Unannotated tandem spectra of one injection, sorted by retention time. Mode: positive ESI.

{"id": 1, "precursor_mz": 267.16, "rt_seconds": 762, "mzs": [189.0011,207.0406,221.1763,222.0975,223.0501,225.0545,231.0656,239.0116,249.0636,249.8815,267.1629], "intensities": [4,15,12,4,7,8,19,11,100,10,7]}

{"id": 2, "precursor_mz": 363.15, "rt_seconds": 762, "mzs": [299.0971,301.2033,317.0511,319.1670,320.1176,327.0788,335.1423,344.1920,345.0910,346.0686], "intensities": [7,5,15,6,4,16,5,15,100,5]}

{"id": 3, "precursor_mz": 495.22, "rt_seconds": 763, "mzs": [367.0916,431.1678,433.1473,435.1930,449.0464,451.1497,459.1297,460.1690,477.0656,478.0396], "intensities": [4,6,6,6,9,8,26,8,100,21]}

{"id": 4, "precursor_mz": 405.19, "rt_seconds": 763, "mzs": [341.1010,343.1671,345.1328,359.0638,361.0638,369.1477,387.1292,388.1531], "intensities": [11,7,5,18,9,18,100,10]}

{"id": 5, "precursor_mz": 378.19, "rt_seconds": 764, "mzs": [315.1601,316.0554,317.1782,318.1277,331.2169,332.0748,333.1015,334.2645,335.2725,341.1012,342.1386,343.0095,359.1424,360.0999,361.0822], "intensities": [6,4,5,6,5,16,14,7,5,7,17,11,32,100,46]}

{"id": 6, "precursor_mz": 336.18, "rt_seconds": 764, "mzs": [290.1776,291.2064,292.1641,300.2477,301.1998,308.1754,318.0852,319.0294], "intensities": [18,9,7,13,5,7,100,39]}

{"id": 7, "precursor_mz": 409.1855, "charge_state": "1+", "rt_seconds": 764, "mzs": [246.1468,247.1284,345.2495,347.2663,363.0349,364.0550,365.1734,373.1593,374.0927,377.1705,390.2800,391.0888,392.1674], "intensities": [7,6,4,5,14,5,7,23,5,5,7,100,17]}

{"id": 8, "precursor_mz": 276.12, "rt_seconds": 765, "mzs": [206.0411,211.8803,213.9920,215.9566,220.1099,230.0975,231.0792,232.1207,246.0354,247.9780,258.0912,259.0334], "intensities": [4,4,7,8,5,24,10,5,5,13,100,14]}

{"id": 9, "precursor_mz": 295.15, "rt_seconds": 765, "mzs": [231.0865,233.1413,235.0655,237.1190,249.1034,250.1836,250.9605,253.0467,259.1506,267.0624,276.0617,277.0529,278.0361], "intensities": [5,4,9,4,15,6,5,6,13,9,7,100,5]}

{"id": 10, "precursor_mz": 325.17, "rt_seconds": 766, "mzs": [265.0639,268.0506,269.1234,279.0638,281.1097,289.0949,297.1564,307.0099,308.0778], "intensities": [5,26,27,15,5,15,9,100,11]}

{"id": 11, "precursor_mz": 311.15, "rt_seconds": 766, "mzs": [210.9416,247.1285,251.1154,265.0880,266.0974,267.1558,269.1130,275.0720,283.1877,293.0879,293.9783], "intensities": [4,10,10,20,4,5,4,15,8,100,8]}

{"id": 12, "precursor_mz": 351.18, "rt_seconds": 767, "mzs": [287.0484,289.1343,290.9981,305.0156,315.1521,323.1006,333.0755,334.1409], "intensities": [7,4,5,16,19,5,100,9]}

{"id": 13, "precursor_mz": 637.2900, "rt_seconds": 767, "mzs": [466.1993,484.1826,577.1952,589.2328,591.1604,601.1973,618.2877,619.1179,620.1938], "intensities": [10,23,5,9,4,20,5,100,18]}

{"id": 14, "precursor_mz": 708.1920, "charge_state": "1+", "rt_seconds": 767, "mzs": [274.1392,532.5639,546.2955,580.0396,590.2911,592.2185,602.0848,604.2241,621.6009,626.0117,628.5072,636.2609,646.3510,648.0934,650.2385,654.0323,662.3655,663.2535,664.1732,665.0609,671.2996,672.1755,672.9203,675.9869,689.2831,690.2590,691.2457,698.4636], "intensities": [5,5,4,5,4,4,9,8,6,5,6,4,5,5,5,5,6,7,28,7,4,16,10,5,52,100,22,6]}

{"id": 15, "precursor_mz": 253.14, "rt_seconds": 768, "mzs": [191.1316,192.9440,194.9969,207.1308,211.0356,217.1068,225.1357,235.0659,235.9403], "intensities": [4,8,4,14,4,11,7,100,9]}

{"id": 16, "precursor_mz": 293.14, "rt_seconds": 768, "mzs": [229.1213,233.0421,234.9828,247.0878,249.1883,251.1910,257.1492,265.0267,274.1290,275.0622,275.9986], "intensities": [5,7,5,20,5,6,11,7,8,100,7]}

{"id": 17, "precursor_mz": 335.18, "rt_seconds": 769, "mzs": [271.1194,275.0400,289.1617,291.1005,299.0960,307.0134,317.0960,317.9980], "intensities": [9,6,15,4,19,8,100,7]}

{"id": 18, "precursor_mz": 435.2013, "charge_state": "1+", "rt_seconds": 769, "mzs": [353.1273,357.1188,371.0695,373.1385,375.1538,381.1121,389.1316,390.1021,391.2191,399.0270,416.2534,417.0766,418.1136], "intensities": [5,4,5,7,6,6,14,7,12,18,15,100,15]}

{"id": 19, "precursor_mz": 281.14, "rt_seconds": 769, "mzs": [192.9861,217.2463,220.9843,235.0263,236.9624,239.0243,245.1061,253.0963,263.1392,264.0721,281.1421], "intensities": [4,4,10,13,5,8,9,8,100,7,6]}

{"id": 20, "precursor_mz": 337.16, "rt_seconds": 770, "mzs": [273.1282,275.2102,277.0978,291.1037,293.0641,301.0569,309.1275,319.0775,320.0572], "intensities": [6,6,5,16,7,16,5,100,8]}

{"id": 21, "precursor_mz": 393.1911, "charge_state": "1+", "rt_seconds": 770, "mzs": [331.1786,333.1134,339.0876,346.9700,348.1278,349.1631,357.1441,365.0224,375.1548,376.1914], "intensities": [7,8,5,15,6,5,13,4,100,9]}

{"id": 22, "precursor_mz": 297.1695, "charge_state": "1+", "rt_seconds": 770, "mzs": [195.1554,235.1373,237.0632,251.1127,252.0799,261.1760,269.0354,278.1725,279.0776,279.9525], "intensities": [4,4,13,20,5,9,11,5,100,7]}

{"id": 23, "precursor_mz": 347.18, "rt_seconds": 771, "mzs": [283.1386,285.1767,287.2332,301.1592,303.1064,311.0540,319.0648,329.0554,330.1342], "intensities": [5,5,5,15,8,16,5,100,7]}

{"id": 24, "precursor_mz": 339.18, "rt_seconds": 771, "mzs": [261.0506,275.0940,293.0730,294.1467,295.1602,303.0480,311.1725,321.0433,322.0197], "intensities": [5,6,16,5,7,17,5,100,14]}

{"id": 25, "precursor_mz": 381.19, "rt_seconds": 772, "mzs": [239.0141,316.9684,321.1374,335.1306,336.2258,337.1315,345.0992,353.1222,362.9948,364.1025], "intensities": [6,5,6,14,4,6,17,4,100,9]}

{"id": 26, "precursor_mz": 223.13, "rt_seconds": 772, "mzs": [139.0754,149.0792,159.0176,163.0535,165.1138,177.0553,179.1206,181.0856,187.0044,195.0768,204.9930,206.1108], "intensities": [5,4,4,13,5,21,4,9,7,10,100,5]}

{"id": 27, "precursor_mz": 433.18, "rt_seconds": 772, "mzs": [369.1363,371.1568,373.1940,379.1811,387.1531,388.0855,389.2429,397.1402,405.1467,414.2758,415.1025,416.0717], "intensities": [7,9,6,6,13,6,11,14,6,50,100,11]}

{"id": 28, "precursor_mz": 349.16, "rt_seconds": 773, "mzs": [285.1463,287.0828,289.1718,295.1732,303.1386,305.1436,313.0878,321.1871,330.1813,331.0535,331.9919], "intensities": [7,4,7,4,19,6,19,5,5,100,10]}

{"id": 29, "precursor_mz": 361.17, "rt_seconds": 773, "mzs": [297.2003,301.2126,315.1218,316.1408,317.1078,324.4022,325.1001,329.0839,342.2264,343.0132,344.0378], "intensities": [10,6,16,6,6,5,18,5,16,100,9]}

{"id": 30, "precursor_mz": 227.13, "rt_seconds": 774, "mzs": [128.9901,167.0790,168.0888,169.0687,171.1362,181.0466,182.1335,185.1680,191.0749,199.0813,208.9507,210.0084], "intensities": [11,5,4,7,4,35,4,9,8,21,100,4]}

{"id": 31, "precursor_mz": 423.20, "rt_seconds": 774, "mzs": [358.9644,361.1856,363.0120,369.3347,377.0795,379.1942,387.0974,388.2733,391.0800,404.1238,405.0983,406.1041], "intensities": [7,6,5,6,16,7,27,4,4,9,100,14]}

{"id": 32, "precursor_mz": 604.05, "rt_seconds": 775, "mzs": [226.1047,441.2209,458.2365,459.0106,476.1147,540.4761,541.2807,542.1392,549.2625,550.1461,557.0240,558.1176,559.1574,560.2321,567.2061,568.2012,569.2952,585.2407,586.0995,587.0635], "intensities": [11,5,9,18,47,7,9,7,6,5,6,12,12,12,18,20,5,84,100,9]}

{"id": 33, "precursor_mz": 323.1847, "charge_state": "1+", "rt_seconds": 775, "mzs": [259.1054,263.0630,269.1228,277.0592,279.1201,287.0951,295.1328,305.1003,306.1029], "intensities": [6,6,5,13,4,17,6,100,8]}

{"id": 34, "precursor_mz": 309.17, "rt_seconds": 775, "mzs": [231.0577,235.0562,245.0871,249.0400,263.0426,265.0595,273.0164,281.1429,290.1763,291.0387,292.1421], "intensities": [6,4,5,7,15,6,19,7,12,100,5]}

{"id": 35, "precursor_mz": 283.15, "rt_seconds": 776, "mzs": [209.1662,223.1604,237.1073,239.0730,241.1324,247.0875,251.0974,255.1442,265.0647,266.0665,283.1479], "intensities": [5,7,36,6,4,14,5,11,100,9,11]}

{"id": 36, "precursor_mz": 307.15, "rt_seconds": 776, "mzs": [185.0410,243.1644,245.0524,247.0984,249.1478,261.0381,262.1379,263.0808,271.0531,277.2074,279.2252,288.1255,289.0489,290.1506], "intensities": [7,5,4,8,5,16,6,9,11,5,6,15,100,8]}

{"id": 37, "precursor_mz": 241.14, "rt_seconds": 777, "mzs": [181.0152,195.0655,199.1247,204.9615,213.0575,222.9598], "intensities": [5,12,6,6,8,100]}

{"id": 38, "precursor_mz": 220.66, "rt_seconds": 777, "mzs": [132.9509,137.0473,147.0969,157.1524,158.9858,159.8912,161.0490,162.0573,163.1538,165.0255,173.9284,174.9973,175.9816,176.9360,178.0872,178.9424,185.1147,191.1204,192.1122,193.0298,201.9943,203.1069,204.0177,206.0519], "intensities": [7,8,7,4,5,8,14,5,4,10,11,26,6,15,20,19,8,5,12,18,57,100,22,8]}

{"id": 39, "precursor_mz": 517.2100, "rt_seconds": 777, "mzs": [389.2041,437.1997,453.1680,454.9916,471.2746,473.2141,481.2181,482.0568,485.1556,498.3768,499.1488,500.1375], "intensities": [4,6,4,5,9,13,29,5,5,10,100,16]}

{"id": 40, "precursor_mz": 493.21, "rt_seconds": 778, "mzs": [414.9557,429.0887,433.1315,447.1732,449.1619,457.1683,457.9173,475.0583,476.0553], "intensities": [5,8,5,13,8,27,5,100,15]}

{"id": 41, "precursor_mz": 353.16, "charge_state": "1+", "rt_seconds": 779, "mzs": [293.0872,307.0817,308.1545,309.1815,316.9873,334.1347,335.0366,336.0598], "intensities": [5,16,4,5,14,5,100,11]}

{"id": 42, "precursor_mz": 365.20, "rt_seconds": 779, "mzs": [305.0330,319.0218,329.0909,346.2385,347.1107,348.1135], "intensities": [4,15,11,10,100,5]}

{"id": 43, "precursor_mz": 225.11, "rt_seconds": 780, "mzs": [137.0579,146.9751,163.0359,165.0370,167.0154,179.0613,181.1044,183.1091,188.9780,192.9312,197.1951,206.1165,206.9575], "intensities": [4,16,5,17,13,29,5,7,9,4,9,5,100]}

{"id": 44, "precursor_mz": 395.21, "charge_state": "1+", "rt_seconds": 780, "mzs": [331.1044,335.1932,341.1969,349.0081,351.1416,358.9848,377.0735,378.0021], "intensities": [9,5,4,15,6,16,100,16]}

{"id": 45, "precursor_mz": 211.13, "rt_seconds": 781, "mzs": [150.9926,154.8941,165.0269,167.0222,168.9635,175.1511,182.9758,193.0504,196.1179], "intensities": [7,4,11,5,16,6,14,100,4]}

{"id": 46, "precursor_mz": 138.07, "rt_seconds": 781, "mzs": [68.8955,95.9798,96.9072,110.0556,119.9072,121.0610], "intensities": [10,100,14,25,29,10]}

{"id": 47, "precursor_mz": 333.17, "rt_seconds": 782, "mzs": [166.0872,241.0980,269.1086,273.2624,287.0553,288.2383,289.1060,297.0393,305.1721,315.1192,316.0324], "intensities": [10,5,5,7,17,4,12,13,5,100,5]}

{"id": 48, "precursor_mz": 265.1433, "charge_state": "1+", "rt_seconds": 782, "mzs": [177.0250,191.1339,201.0967,205.0755,219.0872,221.1528,223.0742,229.1555,237.2436,247.0359,248.0435], "intensities": [4,5,7,6,19,5,11,7,9,100,4]}

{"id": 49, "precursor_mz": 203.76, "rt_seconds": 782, "mzs": [125.9736,157.0512,158.9736,160.9763,162.0347,167.9580,175.1203,176.0918,184.9696,186.0384], "intensities": [10,11,19,8,7,9,12,7,100,37]}

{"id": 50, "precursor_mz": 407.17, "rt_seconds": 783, "mzs": [343.1274,347.0670,353.2240,361.1922,363.1175,371.2130,379.2028,388.2549,389.1050,390.1184], "intensities": [5,5,5,18,7,17,6,10,100,9]}

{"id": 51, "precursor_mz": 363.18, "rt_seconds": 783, "mzs": [299.0143,301.0785,303.1891,317.0706,327.0563,331.0844,344.2645,345.0808,346.0848], "intensities": [7,4,6,16,16,4,7,100,7]}

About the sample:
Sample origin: Spheciospongia vesparium
MS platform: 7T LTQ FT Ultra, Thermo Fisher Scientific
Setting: near-shore hard bottom reef
Method: reverse phase LC, positive ESI, FT-ICR
Treatment: inhalant reef water
Material: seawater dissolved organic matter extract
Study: MetaboLights MTBLS281 - GNPS Sponge exhalent seawater contains a unique chemical profile of dissolved organic matter
